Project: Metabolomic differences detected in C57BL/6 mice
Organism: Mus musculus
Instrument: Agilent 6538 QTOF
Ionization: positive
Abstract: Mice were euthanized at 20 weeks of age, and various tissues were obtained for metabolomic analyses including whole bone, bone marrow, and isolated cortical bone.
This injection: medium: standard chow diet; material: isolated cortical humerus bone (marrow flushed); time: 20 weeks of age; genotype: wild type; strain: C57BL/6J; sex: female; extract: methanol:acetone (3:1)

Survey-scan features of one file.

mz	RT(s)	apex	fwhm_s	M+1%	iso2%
1204.549	237	1.2e3	11	-	-
1078.608	237	1.2e3	11	-	-
226.158	239	6.4e3	10	-	-
608.369	239	6.0e3	11	-	-
250.862	239	3.5e3	30	-	-
428.825	239	3.3e3	20	-	-
669.302	239	2.6e3	8	-	-
554.765	239	2.5e3	18	-	-
290.096	239	2.4e3	10	-	-
358.834	239	2.3e3	23	-	-
268.257	239	2.0e3	23	-	-
766.762	239	2.0e3	22	-	-
836.741	239	1.8e3	10	-	-
648.760	239	1.7e3	11	-	-
510.784	239	1.5e3	8	-	-
950.666	239	1.4e3	10	-	-
840.694	239	1.4e3	11	-	-
1036.619	239	1.4e3	10	-	-
908.680	239	1.3e3	10	-	-
1072.655	239	1.2e3	8	-	-
226.152	240	6.2e3	75	-	-
616.355	240	5.7e3	11	61	-
185.162	240	4.5e3	15	-	-
653.330	240	4.3e3	8	-	-
426.825	240	3.8e3	22	-	-
562.797	240	2.7e3	35	-	-
644.347	240	2.6e3	8	61	-
478.838	240	2.6e3	41	-	-
782.734	240	2.5e3	10	-	-
690.741	240	2.3e3	31	-	-
714.748	240	2.2e3	25	-	-
936.684	240	2.1e3	15	-	-
826.711	240	2.1e3	20	-	-
486.778	240	2.0e3	23	-	-
700.768	240	1.8e3	29	-	-
740.754	240	1.8e3	14	-	-
588.807	240	1.8e3	7	-	-
772.705	240	1.8e3	14	-	-
496.804	240	1.8e3	8	-	-
952.657	240	1.7e3	15	-	-
646.759	240	1.6e3	12	-	-
852.719	240	1.6e3	30	-	-
924.653	240	1.5e3	7	-	-
1086.632	240	1.4e3	10	-	-
830.665	240	1.3e3	10	-	-
1213.685	240	1.2e3	8	-	-
130.155	242	5.2e3	44	-	-
278.231	242	3.2e3	18	-	-
698.771	242	3.2e3	18	-	-
200.950	242	2.9e3	7	-	-
412.844	242	2.7e3	7	-	-
163.125	242	2.7e3	23	-	-
452.831	242	2.6e3	12	-	-
716.739	242	2.2e3	16	-	-
808.740	242	2.0e3	12	-	-
394.876	242	1.9e3	11	-	-
892.702	242	1.8e3	11	-	-
824.712	242	1.8e3	14	-	-
606.783	242	1.7e3	27	-	-
746.700	242	1.7e3	22	-	-
986.693	242	1.7e3	7	-	-
752.785	242	1.5e3	19	-	-
1062.629	242	1.3e3	11	-	-
420.875	243	4.5e3	8	-	-
208.152	243	4.3e3	23	-	-
154.056	243	3.8e3	12	-	-
113.050	243	3.5e3	23	-	-
694.925	243	3.1e3	10	64	-
810.739	243	2.3e3	31	-	-
624.341	243	2.2e3	8	-	-
370.864	243	2.1e3	11	-	-
850.718	243	1.9e3	11	-	-
384.837	243	1.8e3	10	-	-
244.921	243	1.8e3	12	-	-
784.730	243	1.7e3	15	-	-
548.826	243	1.7e3	23	-	-
327.984	243	1.7e3	11	-	-
910.677	243	1.6e3	19	-	-
934.692	243	1.5e3	11	-	-
976.667	243	1.5e3	10	-	-
1004.671	243	1.5e3	10	-	-
1096.664	243	1.5e3	7	-	-
694.430	244	4.1e3	11	87	-
686.443	244	4.1e3	11	64	-
278.225	244	2.4e3	29	-	-
207.982	244	2.1e3	16	-	-
878.727	244	1.9e3	27	-	-
564.795	244	1.8e3	18	-	-
462.862	244	1.7e3	10	-	-
317.953	244	1.7e3	8	-	-
768.756	244	1.7e3	31	-	-
702.417	244	1.7e3	7	-	-
894.705	244	1.6e3	34	-	-
297.926	246	2.7e3	8	-	-
819.387	246	1.8e3	7	-	-
684.795	246	1.8e3	29	-	-
227.950	246	1.6e3	7	-	-
999.717	246	1.3e3	12	-	-
171.979	247	5.8e3	10	-	-
311.898	247	4.7e3	14	-	-
725.349	247	3.7e3	8	-	-
374.934	247	3.2e3	7	-	-
323.033	247	3.0e3	8	-	-
680.914	247	2.4e3	5	-	-
313.898	247	2.4e3	14	-	-
431.898	247	2.4e3	8	-	-
463.970	247	2.3e3	5	-	-
390.912	247	2.1e3	8	-	-
793.767	247	2.0e3	20	-	-
413.063	247	1.9e3	18	-	-
353.884	247	1.8e3	8	-	-
1023.734	247	1.4e3	16	-	-
920.711	247	1.4e3	30	-	-
988.699	247	1.2e3	10	-	-
889.750	247	1.2e3	11	-	-
332.953	248	5.8e3	11	-	-
384.967	248	4.8e3	8	-	-
499.886	248	3.2e3	11	-	-
489.859	248	2.9e3	8	-	-
583.847	248	2.6e3	15	-	-
447.872	248	2.6e3	11	-	-
441.930	248	2.6e3	22	-	-
348.923	248	2.1e3	7	-	-
190.140	248	2.1e3	26	-	-
741.322	248	2.1e3	7	-	-
379.886	248	1.9e3	10	-	-
779.779	248	1.9e3	11	-	-
846.773	248	1.5e3	20	-	-
200.064	248	1.4e3	11	-	-
830.786	248	1.2e3	7	-	-
400.939	250	3.1e3	20	-	-
662.366	250	3.0e3	7	-	-
363.918	250	2.0e3	7	-	-
861.755	250	1.8e3	22	-	-
452.950	250	1.6e3	8	-	-
574.824	250	1.6e3	15	-	-
863.746	250	1.5e3	12	-	-
913.767	250	1.5e3	12	-	-
1257.706	250	1.5e3	7	-	-
771.836	250	1.5e3	16	-	-
986.708	250	1.5e3	8	-	-
941.759	250	1.4e3	19	-	-
1015.705	250	1.4e3	8	-	-
1145.719	250	1.2e3	18	-	-
915.757	250	1.2e3	8	-	-
625.837	251	2.2e3	18	-	-
373.945	251	2.1e3	16	-	-
930.735	251	1.7e3	16	-	-
711.794	251	1.7e3	7	-	-
199.174	251	1.5e3	12	-	-
804.789	251	1.5e3	11	77	-
940.768	251	1.5e3	12	-	-
1114.642	251	1.3e3	18	-	-
1165.667	251	1.3e3	10	-	-
1065.713	251	1.3e3	19	-	-
1030.692	251	1.2e3	8	-	-
713.326	252	4.3e3	10	-	-
352.897	252	3.3e3	22	-	-
567.874	252	2.5e3	22	-	-
629.889	252	2.4e3	10	-	-
637.875	252	2.3e3	8	-	-
710.802	252	1.9e3	25	-	-
820.772	252	1.9e3	12	-	-
929.735	252	1.6e3	23	-	-
590.801	252	1.5e3	14	-	-
1082.694	252	1.5e3	19	79	-
517.859	252	1.4e3	7	-	-
368.864	254	3.7e3	38	-	-
630.387	254	3.4e3	10	-	-
200.945	254	3.1e3	20	-	-
692.827	254	2.5e3	18	-	-
646.352	254	2.4e3	8	-	-
923.784	254	2.0e3	18	-	-
566.880	254	1.7e3	26	-	-
761.810	254	1.4e3	10	-	-
1193.652	254	1.3e3	11	-	-
1067.716	254	1.1e3	8	-	-
638.367	255	5.2e3	8	54	-
556.856	255	3.7e3	27	-	-
488.867	255	3.3e3	34	-	-
844.774	255	3.1e3	15	-	-
876.727	255	2.4e3	35	-	-
792.758	255	2.3e3	26	-	-
834.750	255	2.1e3	26	-	-
243.936	255	2.0e3	35	-	-
946.709	255	1.9e3	12	-	-
438.850	255	1.8e3	31	-	-
735.811	255	1.7e3	7	-	-
782.734	255	1.7e3	14	-	-
642.812	255	1.7e3	22	-	-
962.695	255	1.6e3	7	-	-
1133.700	255	1.6e3	16	97	-
1219.660	255	1.6e3	15	-	-
872.781	255	1.6e3	22	-	-
1091.726	255	1.6e3	8	-	-
980.745	255	1.6e3	11	-	-
903.737	255	1.6e3	25	-	-
1064.721	255	1.4e3	22	-	-
1029.687	255	1.3e3	20	-	-
922.793	255	1.2e3	12	-	-
